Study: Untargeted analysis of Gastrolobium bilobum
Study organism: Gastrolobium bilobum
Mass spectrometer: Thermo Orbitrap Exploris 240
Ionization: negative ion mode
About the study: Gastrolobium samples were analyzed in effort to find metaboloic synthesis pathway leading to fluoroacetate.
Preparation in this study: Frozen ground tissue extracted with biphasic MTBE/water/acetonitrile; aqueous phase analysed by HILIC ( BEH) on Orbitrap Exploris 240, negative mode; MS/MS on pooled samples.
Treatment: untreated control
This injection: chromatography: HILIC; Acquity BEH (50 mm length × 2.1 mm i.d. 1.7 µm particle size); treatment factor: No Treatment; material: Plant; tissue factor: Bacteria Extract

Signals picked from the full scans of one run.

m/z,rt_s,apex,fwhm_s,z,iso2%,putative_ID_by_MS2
683.2618,10,4.0e5,1,-,-,
355.1582,10,4.0e5,1,1,-,
538.9847,10,3.7e5,1,-,-,
427.2813,10,3.2e5,1,-,-,
564.0062,10,2.7e5,1,3,-,
269.1395,10,2.6e5,2,-,-,
534.9899,10,2.4e5,1,-,-,
413.3019,10,1.7e5,2,-,-,
355.1760,10,1.7e5,1,-,-,
63.9926,10,1.5e5,2,-,-,
562.0082,10,1.5e5,1,-,-,
431.3121,11,1.2e6,1,-,-,
460.3028,11,9.5e5,1,1,-,
404.2937,11,8.5e5,1,-,-,
430.3175,11,8.1e5,2,-,-,
388.2989,11,5.9e5,1,-,-,
134.8652,11,3.4e5,2,-,-,
132.8679,11,3.3e5,4,-,-,
433.2840,11,3.2e5,1,-,-,
406.2906,11,2.3e5,1,-,-,
420.2888,11,2.3e5,2,-,-,
386.2927,11,2.2e5,1,-,-,
353.1609,11,2.0e5,1,-,-,
432.2716,11,1.7e5,1,-,-,
428.3017,11,1.2e6,1,-,-,
445.2919,11,9.5e5,1,1,-,
412.3069,11,9.5e5,1,-,-,
429.2965,11,6.4e5,1,1,-,
187.9418,11,5.7e5,5,-,-,
501.2688,11,5.0e5,1,-,-,
138.0197,11,4.1e5,1,-,-,
418.2732,11,2.9e5,1,-,-,
229.9372,11,2.6e5,5,-,-,
169.8340,11,2.1e5,2,-,-,
385.2344,11,2.1e5,2,-,-,
403.2813,11,1.8e5,1,-,-,
419.2766,11,1.4e5,1,-,-,
367.2313,11,4.0e6,1,1,4,
431.1845,11,3.0e6,1,1,-,
448.1746,11,1.3e6,1,1,-,
193.0870,11,1.2e6,1,-,-,
135.9710,11,1.0e6,1,-,-,
430.2268,11,6.4e5,1,-,-,
421.1563,11,4.7e5,1,-,-,
232.9313,11,4.6e5,8,1,-,
418.2196,11,3.8e5,1,-,-,
403.2084,11,2.9e5,1,-,-,
309.1713,11,2.8e5,1,-,-,
401.2297,11,1.8e5,1,-,-,
91.0036,11,3.2e7,1,-,-,
293.1761,11,1.1e6,1,1,-,
476.2978,11,6.6e5,1,1,-,
447.3073,11,5.4e5,2,1,-,
274.1773,11,5.0e5,1,-,-,
463.3026,11,4.9e5,2,1,-,
320.1827,11,4.6e5,1,-,-,
165.0557,11,4.5e5,1,-,-,
446.3126,11,4.5e5,2,-,-,
265.1480,11,4.0e5,1,-,-,
416.3385,11,4.0e5,1,-,-,
432.3332,11,3.7e5,1,-,-,
183.0047,11,3.1e5,1,-,-,
337.1731,11,2.9e5,1,-,-,
433.3281,11,2.9e5,1,-,-,
449.3240,11,2.3e5,1,-,-,
155.8741,11,2.3e5,1,-,-,
305.1761,11,1.5e5,1,-,-,
436.2838,11,1.4e5,2,-,-,
157.8721,11,1.3e5,1,-,-,
339.2653,12,1.1e7,1,1,3,
402.2610,12,4.1e6,1,1,2,
173.0931,12,1.8e6,1,-,-,C7H13N2O3-
134.8946,12,9.6e5,1,-,-,
375.2421,12,6.9e5,1,1,-,
291.1603,12,6.1e5,1,-,-,
219.0986,12,4.8e5,1,-,-,
157.9009,12,3.4e5,1,-,-,
466.1720,12,2.7e5,1,-,-,
99.0200,12,2.6e5,1,-,-,
57.9757,12,2.2e5,1,-,-,
407.2531,12,1.9e5,1,-,-,
532.3604,12,1.7e5,1,-,-,
439.1907,12,4.4e5,1,1,-,
211.0612,12,2.0e5,1,-,-,
227.1290,12,1.7e5,2,-,-,
302.1974,12,1.5e5,1,-,-,
483.1024,12,8.6e5,1,1,104,
98.0247,12,3.7e5,1,-,-,
500.0927,12,2.1e5,1,-,-,
502.0905,12,1.9e5,1,-,-,
459.2800,13,4.6e6,1,1,4,
522.2756,13,8.6e5,1,1,-,
216.0990,13,2.5e5,1,-,-,
495.2567,13,2.0e5,1,-,-,
166.0509,13,2.0e5,1,-,-,
527.2674,13,1.6e5,1,-,-,
279.0947,13,1.5e5,1,-,-,
225.0170,13,2.1e5,1,-,-,
472.2487,13,3.0e5,1,-,-,
409.2531,13,2.2e5,1,-,-,
455.2586,13,1.7e5,1,-,-,
229.9010,13,1.5e5,3,-,-,
115.0149,13,1.6e5,1,-,-,
134.8947,14,1.3e6,3,-,-,
339.1999,14,1.3e6,1,1,-,
136.8917,14,4.8e5,4,-,-,
135.8948,14,1.8e5,3,-,-,
311.1687,14,2.8e6,1,1,5,C17H27O3S-
325.1844,14,2.4e6,1,1,4,
197.8079,14,3.3e5,1,-,-,
229.1445,14,2.5e5,1,-,-,
349.2096,14,2.1e5,1,-,-,
195.8108,14,1.9e5,2,-,-,
305.1720,14,1.5e5,1,-,-,
255.8221,14,1.3e5,1,-,-,
242.1762,14,2.0e6,1,1,-,
297.1530,14,1.1e6,1,-,-,
339.1783,14,2.0e5,1,-,-,
228.1605,14,2.1e6,1,-,-,
269.1395,14,8.5e5,1,1,-,
225.1496,14,6.4e5,1,-,-,
288.0879,14,1.7e5,1,1,-,
215.1289,14,1.4e5,1,-,-,
201.1133,15,2.3e5,1,-,-,
179.0350,15,1.4e5,1,-,-,
187.0975,15,4.0e5,1,-,-,
277.1841,15,1.8e5,1,-,-,
165.0192,15,1.6e5,1,-,-,
243.1238,15,1.6e5,1,-,-,
255.1285,15,1.1e7,1,-,-,C11H19N4OS-
318.1242,15,3.1e6,1,-,-,
249.1530,15,1.8e6,1,-,-,
331.1776,15,7.7e5,1,-,-,
371.1712,15,4.3e5,1,-,-,
269.1312,15,3.7e5,1,-,-,
173.0819,15,2.2e5,1,-,-,
385.1869,15,1.7e5,1,-,-,
129.0193,15,1.5e5,1,-,-,
394.1732,15,9.2e5,1,-,-,
278.0680,15,4.5e5,1,-,-,
71.0139,15,3.1e5,1,-,-,
257.8192,15,2.8e5,2,-,-,
255.8222,15,2.5e5,2,-,-,
248.9218,16,1.1e6,2,-,-,
214.8800,16,6.1e5,1,-,-,
187.8610,16,4.8e5,1,-,-,
241.8990,16,3.5e5,1,-,-,
189.8579,16,2.9e5,1,-,-,
216.8766,16,2.2e5,1,-,-,
91.0036,16,3.3e7,3,-,-,
146.9660,16,2.4e6,2,-,-,
243.8993,16,1.2e6,1,-,-,
245.8949,16,4.7e5,1,-,-,
124.9840,16,3.1e5,2,-,-,
199.9813,16,2.1e5,1,-,-,
196.8531,16,2.0e5,2,-,-,
183.0371,16,1.9e5,2,-,-,
194.8557,16,1.7e5,2,-,-,
61.9884,16,4.1e6,2,-,-,
93.0079,16,3.6e5,9,-,-,
231.9427,16,1.8e5,2,-,-,
228.9941,17,3.1e5,10,-,-,
169.8340,17,4.2e5,2,-,-,
167.8367,17,3.8e5,2,-,-,
171.8315,17,2.6e5,2,-,-,
132.8679,17,2.5e5,3,-,-,
116.9285,17,7.6e5,2,-,-,
98.9391,17,2.5e5,1,-,-,
201.9061,17,1.9e5,25,-,-,
101.9337,18,6.6e5,2,-,-,
136.8917,18,4.6e5,33,-,-,
229.9010,18,3.9e5,12,-,-,
142.9290,18,3.0e5,47,-,-,
100.9336,18,5.9e6,2,-,-,
144.9234,18,5.7e6,5,-,-,
145.9236,18,7.6e5,6,-,-,
182.9886,18,7.4e5,10,-,-,C3HF6O2-
98.9391,18,3.2e5,12,-,-,
212.9108,18,2.1e5,5,-,-,
146.9218,18,1.7e5,7,-,-,
216.8537,18,1.4e5,3,-,-,
200.8588,18,1.4e5,3,-,-,
134.8946,18,1.2e6,6,-,-,
135.8948,18,1.8e5,18,-,-,
312.8362,18,2.8e5,3,-,-,
157.9009,18,1.3e5,4,-,-,
116.9285,19,5.8e5,1,-,-,
159.0663,19,1.5e5,2,-,-,
91.0036,19,3.2e7,3,-,-,
325.1843,19,2.0e5,4,-,-,
311.1687,19,2.5e5,4,1,7,
116.9285,20,4.7e5,1,-,-,
115.0037,20,6.4e5,2,-,-,C4H3O4-
61.9884,21,2.6e6,3,-,-,
146.9659,21,1.5e6,3,-,-,
214.9289,21,2.0e5,3,-,-,
199.9813,21,1.7e5,2,-,-,
165.0193,21,4.7e5,1,1,-,
249.1530,22,1.4e5,1,-,-,
61.9884,22,4.8e6,2,-,-,
